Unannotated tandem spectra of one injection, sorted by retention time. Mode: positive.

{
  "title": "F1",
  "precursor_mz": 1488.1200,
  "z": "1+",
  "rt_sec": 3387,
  "ions": {"308.228": 400,"603.731": 1455,"700.888": 1009,"701.755": 984,"718.843": 654,"719.924": 804,"745.104": 893,"746.013": 619,"758.950": 404,"760.959": 513,"763.724": 682,"770.849": 2290,"786.947": 3144,"787.902": 5873,"788.862": 2245,"815.082": 458,"884.914": 8500,"885.899": 9569,"910.888": 9999,"912.002": 6035,"912.684": 1446,"919.444": 407,"1011.162": 502,"1429.484": 1307}
}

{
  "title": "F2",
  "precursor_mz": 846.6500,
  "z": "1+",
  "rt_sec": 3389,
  "ions": {"184.179": 9999,"246.279": 828,"562.383": 1045,"606.866": 649,"659.890": 795,"661.018": 553,"661.946": 4445,"663.951": 529,"705.849": 833,"761.030": 633,"761.896": 2108,"775.988": 402,"787.116": 438,"787.926": 485,"789.005": 2049,"808.953": 798,"811.989": 417,"828.934": 2411,"829.910": 440}
}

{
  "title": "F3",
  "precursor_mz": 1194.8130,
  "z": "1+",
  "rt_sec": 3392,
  "ions": {"563.408": 1337,"619.554": 2165,"675.644": 3232,"728.449": 839,"729.487": 4824,"731.648": 4409,"784.105": 922,"785.442": 9999,"786.392": 626,"787.679": 784,"841.418": 9838,"843.841": 842,"896.170": 602,"897.523": 5043,"899.933": 1024,"953.196": 412,"953.829": 1262}
}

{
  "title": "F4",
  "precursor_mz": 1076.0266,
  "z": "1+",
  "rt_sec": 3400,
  "ions": {"323.783": 558,"347.689": 695,"421.440": 899,"488.415": 748,"498.464": 3320,"515.371": 1119,"538.782": 6869,"625.706": 630,"633.103": 543,"675.166": 635,"723.786": 1244,"728.885": 929,"734.909": 3562,"736.071": 552,"737.687": 1633,"760.670": 861,"761.831": 2295,"762.948": 9999,"785.715": 1070,"806.575": 2966,"912.199": 1000,"934.775": 552,"1000.273": 681,"1005.379": 865,"1013.132": 1629,"1016.137": 2917,"1057.201": 665,"1058.139": 2737}
}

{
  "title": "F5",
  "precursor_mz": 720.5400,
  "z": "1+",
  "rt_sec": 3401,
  "ions": {"184.073": 9999,"185.077": 1637,"186.077": 533,"579.525": 1531}
}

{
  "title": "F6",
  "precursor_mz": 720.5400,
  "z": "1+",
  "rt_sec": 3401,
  "ions": {"184.140": 3369,"185.070": 761,"577.747": 1373,"578.764": 5463,"579.756": 9999}
}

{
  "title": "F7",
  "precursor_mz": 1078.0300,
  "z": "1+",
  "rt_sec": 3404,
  "ions": {"334.369": 3032,"442.533": 3469,"501.280": 2946,"528.698": 3676,"538.858": 5224,"539.852": 5825,"540.887": 3581,"574.929": 9008,"596.871": 4177,"695.968": 2224,"720.525": 2932,"727.488": 2269,"736.653": 9999,"884.995": 3903,"888.330": 3134,"892.953": 2639,"916.897": 4687,"941.497": 2334,"967.159": 3108,"992.083": 3130,"994.826": 3862,"1018.933": 2700,"1042.986": 2529,"1046.009": 4765,"1053.587": 3930,"1055.078": 2282,"1060.219": 4621,"1061.098": 3554}
}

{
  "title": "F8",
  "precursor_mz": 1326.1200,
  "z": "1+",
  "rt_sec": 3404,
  "ions": {"539.760": 411,"786.887": 9999,"787.859": 3628,"788.934": 1950}
}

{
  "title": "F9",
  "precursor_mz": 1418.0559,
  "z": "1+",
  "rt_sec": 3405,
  "ions": {"364.435": 1110,"559.627": 444,"577.674": 9999,"700.676": 3840,"718.657": 5205,"940.995": 1272}
}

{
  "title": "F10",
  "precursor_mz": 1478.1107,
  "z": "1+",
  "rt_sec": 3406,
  "ions": {"578.886": 478,"692.760": 4338,"693.715": 431,"706.793": 679,"716.582": 596,"718.856": 7123,"719.947": 1688,"732.821": 840,"733.862": 589,"735.901": 799,"744.864": 857,"750.882": 485,"754.072": 742,"760.812": 9999,"761.828": 9491,"775.041": 1610,"786.968": 1777,"788.062": 2253,"801.113": 528,"842.924": 608,"928.218": 549,"943.972": 1172,"944.909": 961,"970.023": 934,"1413.227": 1957,"1419.550": 821,"1420.328": 1531,"1472.277": 437}
}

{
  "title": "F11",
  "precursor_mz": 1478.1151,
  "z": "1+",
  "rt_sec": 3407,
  "ions": {"693.020": 503,"718.923": 3752,"732.876": 748,"734.870": 678,"744.850": 875,"751.098": 419,"758.988": 456,"760.828": 9999,"762.903": 494,"774.569": 426,"775.198": 537,"786.975": 1090,"944.042": 410}
}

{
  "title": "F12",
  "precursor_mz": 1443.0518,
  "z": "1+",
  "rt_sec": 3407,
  "ions": {"337.369": 560,"364.423": 426,"390.374": 2319,"577.706": 9999,"578.653": 1210,"579.652": 719,"585.714": 700,"718.712": 6435,"719.826": 1360,"724.963": 730,"725.871": 1564,"726.760": 6767,"786.882": 1147,"787.933": 1227,"788.831": 749,"967.022": 1380}
}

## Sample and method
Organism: Homo sapiens
Mass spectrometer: LTQ Orbitrap Velos
Preparation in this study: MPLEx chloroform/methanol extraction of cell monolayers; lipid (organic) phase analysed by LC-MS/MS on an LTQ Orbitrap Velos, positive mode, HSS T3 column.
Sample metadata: time: 24 h; treatment: icMERS-CoV infection; method: lipidomics LC-MS/MS positive mode, HSS T3 column, LTQ Orbitrap Velos; material: primary human airway epithelial cells
Dataset: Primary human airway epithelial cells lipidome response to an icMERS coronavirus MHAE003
